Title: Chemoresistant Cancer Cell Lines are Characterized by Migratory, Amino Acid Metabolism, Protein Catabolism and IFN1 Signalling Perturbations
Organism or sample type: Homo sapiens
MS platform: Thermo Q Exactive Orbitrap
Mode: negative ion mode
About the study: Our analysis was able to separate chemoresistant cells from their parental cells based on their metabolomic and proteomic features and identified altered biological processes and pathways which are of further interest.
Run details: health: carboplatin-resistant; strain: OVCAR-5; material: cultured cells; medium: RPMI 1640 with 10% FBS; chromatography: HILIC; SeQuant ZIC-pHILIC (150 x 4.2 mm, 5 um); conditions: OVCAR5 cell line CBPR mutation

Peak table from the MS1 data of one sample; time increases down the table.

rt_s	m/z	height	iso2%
783	132.030	3.4e5	-
784	297.767	6.5e5	-
785	218.793	8.3e5	-
785	530.454	6.4e5	-
785	528.456	5.7e5	-
785	532.451	4.8e5	-
785	312.696	4.7e5	-
785	384.700	4.0e5	-
785	430.558	3.7e5	-
785	428.560	3.1e5	-
785	196.832	2.9e5	-
785	172.958	2.9e5	-
785	137.954	2.8e5	-
785	194.834	2.6e5	-
785	330.662	2.5e6	-
785	328.664	1.1e6	-
785	336.654	8.3e5	-
785	526.459	3.2e5	-
785	432.555	3.1e5	-
785	316.692	2.6e5	-
786	382.135	3.2e5	-
786	281.088	2.4e5	-
786	259.783	2.3e5	-
787	314.694	4.8e5	-
792	135.048	3.1e5	-
792	203.869	3.0e5	-
792	334.822	2.3e5	-
794	587.365	5.3e5	-
794	196.952	4.0e5	-
794	233.931	3.1e5	-
795	332.824	4.2e5	-
795	118.933	3.0e5	-
795	214.962	2.6e5	-
796	664.116	2.3e6	6
796	334.987	2.8e5	-
796	197.030	2.7e5	-
796	164.038	1.8e6	-
796	332.988	7.2e5	-
796	279.052	3.6e5	-
796	686.098	3.0e5	-
796	330.826	2.5e5	-
796	271.067	2.4e5	-
796	117.019	2.4e5	-
796	588.368	2.4e5	-
796	293.049	2.4e5	-
797	236.923	9.2e5	-
797	203.814	2.7e5	-
797	170.052	2.2e5	-
798	331.555	4.2e5	-
798	205.794	2.5e5	-
799	204.051	5.8e5	-
799	235.929	3.3e5	-
799	288.120	2.4e5	-
800	323.079	1.4e6	-
800	866.352	3.3e5	-
800	135.021	3.1e5	-
800	135.009	2.2e5	-
801	322.082	3.2e5	-
804	421.041	5.2e5	-
804	423.039	2.7e5	-
804	242.976	2.6e5	-
804	276.713	2.5e5	-
805	240.978	5.6e5	-
805	344.101	4.8e5	-
805	490.596	2.6e5	-
806	205.867	3.5e5	-
806	280.949	3.2e5	-
806	115.003	2.4e5	-
806	290.088	5.0e5	-
806	253.092	3.8e5	-
806	492.594	3.2e5	-
807	339.086	5.2e5	-
807	125.024	2.2e5	-
808	242.052	2.4e6	-
808	276.954	2.2e6	87
808	245.028	5.0e5	-
808	102.056	2.8e5	-
808	134.876	2.4e5	-
809	180.059	1.2e6	-
809	149.045	7.3e5	-
809	208.833	2.6e5	-
810	368.108	9.7e5	-
810	211.001	5.0e5	-
811	143.035	2.1e6	-
811	366.108	1.6e6	-
811	101.024	1.1e6	-
811	119.035	9.5e5	-
811	345.104	4.9e5	-
811	381.101	3.4e5	-
811	245.125	3.4e5	-
811	203.868	2.9e5	-
811	103.999	2.6e5	-
811	391.064	2.3e5	-
812	215.033	2.3e6	-
812	153.017	1.6e6	-
812	131.035	9.5e5	-
813	113.024	2.5e6	-
813	87.008	4.9e5	-
813	170.997	3.0e5	-
814	379.085	5.6e5	-
